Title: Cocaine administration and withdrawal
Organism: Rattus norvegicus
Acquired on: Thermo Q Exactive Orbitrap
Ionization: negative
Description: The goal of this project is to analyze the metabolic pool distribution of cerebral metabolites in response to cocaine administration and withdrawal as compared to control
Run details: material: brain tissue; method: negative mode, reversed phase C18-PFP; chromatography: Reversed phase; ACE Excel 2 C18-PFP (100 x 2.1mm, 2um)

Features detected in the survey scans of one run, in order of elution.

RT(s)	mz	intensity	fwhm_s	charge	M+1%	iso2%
35	343.0	9.7e4	3	-	-	-
35	147.0	2.0e6	3	1	6	-
35	133.0	1.7e5	2	1	4	-
35	357.0	1.4e5	2	-	-	-
35	259.1	1.4e5	3	-	-	-
35	244.9	1.2e5	3	-	-	-
35	454.7	8.6e4	2	-	-	-
35	103.0	7.7e4	3	-	-	-
35	440.8	6.2e4	2	-	-	-
35	115.0	6.0e4	2	1	12	-
36	96.9	1.0e6	2	1	0	1
36	292.9	6.7e5	2	-	-	-
36	171.0	5.5e5	3	1	5	-
36	366.7	4.6e5	2	-	-	-
36	268.9	4.4e5	3	1	4	-
36	390.7	3.7e5	2	-	-	-
36	129.0	2.7e5	3	1	10	18
36	464.6	1.3e5	2	1	5	-
36	117.0	1.1e5	2	1	4	-
36	488.7	1.1e5	2	-	-	-
36	87.0	8.5e4	2	-	-	-
36	101.1	5.8e4	3	-	-	-
36	562.5	5.2e4	2	-	-	-
36	145.0	5.0e4	2	-	-	-
36	177.0	4.9e4	2	-	-	-
36	269.0	4.7e5	3	1	4	-
36	397.9	1.6e5	2	-	-	-
36	300.1	1.6e5	2	1	12	-
36	174.0	9.8e4	2	1	13	-
36	495.7	5.8e4	2	1	20	-
36	161.1	5.2e4	2	1	13	11
37	430.9	1.6e5	2	-	-	-
37	504.9	6.7e4	2	-	-	-
37	188.1	6.7e4	2	1	20	26
37	531.7	6.5e4	1	-	-	-
37	355.9	5.4e4	1	-	-	-
37	386.9	5.1e4	3	1	28	-
37	528.6	4.4e4	3	-	-	-
37	244.0	3.5e5	2	-	-	-
37	258.1	2.3e5	2	-	-	-
